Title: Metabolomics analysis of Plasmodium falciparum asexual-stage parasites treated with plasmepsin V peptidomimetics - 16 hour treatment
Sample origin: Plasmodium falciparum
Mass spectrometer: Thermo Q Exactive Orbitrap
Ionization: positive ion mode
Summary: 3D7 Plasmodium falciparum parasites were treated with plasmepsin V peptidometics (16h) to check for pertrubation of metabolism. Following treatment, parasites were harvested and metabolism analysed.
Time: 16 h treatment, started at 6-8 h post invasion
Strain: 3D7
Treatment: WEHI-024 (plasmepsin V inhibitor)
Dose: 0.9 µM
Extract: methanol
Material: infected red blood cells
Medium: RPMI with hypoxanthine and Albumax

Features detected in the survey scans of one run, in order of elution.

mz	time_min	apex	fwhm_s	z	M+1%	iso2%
173.128	9.22	4.6e4	7	-	-	-
1053.760	9.22	4.3e4	17	-	-	-
373.232	9.23	2.0e5	43	-	-	-
298.151	9.23	8.9e4	8	-	-	-
166.975	9.23	8.1e4	11	-	-	-
475.873	9.23	5.2e4	5	-	-	-
1242.700	9.23	4.9e4	9	-	-	-
1158.722	9.23	4.6e4	9	-	-	-
310.242	9.23	4.2e4	10	-	-	-
300.706	9.23	4.2e4	5	-	-	-
413.790	9.25	6.9e4	29	-	-	-
927.783	9.25	4.2e4	14	-	-	-
131.162	9.26	1.2e5	37	-	-	-
843.301	9.26	5.7e4	9	-	-	-
948.767	9.26	5.6e4	8	-	-	-
734.568	9.26	5.4e4	6	-	-	-
227.151	9.26	5.3e4	14	-	-	-
128.943	9.26	4.7e4	7	-	-	-
612.836	9.28	6.9e4	14	-	-	-
159.149	9.28	5.1e4	7	-	-	-
790.820	9.28	4.2e4	5	-	-	-
979.763	9.30	7.2e4	19	-	-	-
128.964	9.30	6.8e4	11	-	-	-
864.782	9.30	5.1e4	16	-	-	-
128.960	9.31	4.3e4	5	-	-	-
466.843	9.33	8.3e4	14	-	-	-
177.091	9.33	7.2e4	13	-	-	-
329.005	9.33	6.4e4	8	-	-	-
128.971	9.33	5.9e4	6	-	-	-
782.774	9.33	4.8e4	11	-	-	-
114.066	9.34	2.1e5	13	-	-	-
343.197	9.34	1.9e5	22	-	-	-
340.190	9.34	8.2e4	9	-	-	-
559.855	9.34	8.2e4	18	-	-	-
186.124	9.34	8.2e4	69	-	-	-
528.855	9.34	5.9e4	9	-	-	-
128.936	9.34	5.8e4	16	-	-	-
340.339	9.34	5.3e4	9	-	-	-
1147.727	9.34	5.3e4	8	-	-	-
788.674	9.34	3.9e4	6	-	-	-
258.279	9.36	1.4e5	42	-	-	-
1083.753	9.36	4.6e4	8	-	-	-
1010.765	9.38	1.3e5	109	1	35	-
1012.739	9.38	3.8e4	7	-	-	-
210.133	9.39	1.4e5	15	-	-	-
592.800	9.39	6.2e4	4	-	-	-
1116.729	9.39	5.5e4	8	-	-	-
302.564	9.39	4.4e4	9	-	-	-
1000.774	9.41	4.5e4	6	-	-	-
837.676	9.41	4.3e4	13	-	-	-
158.117	9.42	1.7e5	11	-	-	-
669.938	9.42	5.7e4	10	-	-	-
581.837	9.42	5.2e4	32	-	-	-
192.123	9.42	5.1e4	11	-	-	-
348.773	9.42	4.0e4	25	-	-	-
374.236	9.44	5.4e4	15	-	-	-
526.373	9.44	4.4e4	8	-	-	-
633.848	9.44	4.1e4	9	-	-	-
937.774	9.45	1.2e5	7	-	-	-
128.943	9.45	5.4e4	3	-	-	-
246.133	9.45	3.9e4	7	-	-	-
200.128	9.47	2.1e5	15	-	-	-
142.086	9.47	5.9e4	6	-	-	-
464.836	9.47	5.7e4	6	-	-	-
706.338	9.47	5.6e4	7	-	-	-
257.151	9.47	5.4e4	8	-	-	-
114.055	9.47	4.8e4	14	-	-	-
279.158	9.49	1.7e5	130	-	-	-
222.112	9.49	6.0e4	17	-	-	-
162.076	9.49	5.0e4	8	-	-	-
495.883	9.49	4.6e4	7	-	-	-
225.098	9.50	1.7e5	16	-	-	-
223.096	9.50	1.6e5	133	-	-	-
161.096	9.50	1.3e5	18	-	-	-
343.306	9.50	8.6e4	12	-	-	-
199.169	9.52	6.6e4	7	-	-	-
1083.754	9.52	5.3e4	10	-	-	-
412.795	9.52	4.8e4	9	-	-	-
623.827	9.52	4.2e4	9	-	-	-
344.201	9.53	4.4e4	8	-	-	-
363.243	9.55	4.4e4	7	-	-	-
203.102	9.55	3.7e4	10	-	-	-
104.070	9.56	9.6e4	31	-	-	-
453.277	9.56	7.4e4	29	-	-	-
174.076	9.56	6.4e4	6	-	-	-
302.564	9.56	5.7e4	5	-	-	-
235.688	9.56	5.1e4	10	-	-	-
667.913	9.56	5.0e4	12	-	-	-
172.116	9.56	5.0e4	9	-	-	-
215.094	9.56	4.7e4	10	-	-	-
149.023	9.58	4.0e5	164	-	-	-
235.081	9.58	1.8e5	15	-	-	-
100.112	9.58	1.3e5	28	-	-	-
130.966	9.58	9.9e4	4	-	-	-
251.164	9.58	8.6e4	5	-	-	-
709.902	9.58	6.8e4	8	-	-	-
456.351	9.58	6.1e4	11	-	-	-
159.149	9.58	5.3e4	24	-	-	-
212.128	9.58	5.2e4	15	-	-	-
226.180	9.58	5.0e4	7	-	-	-
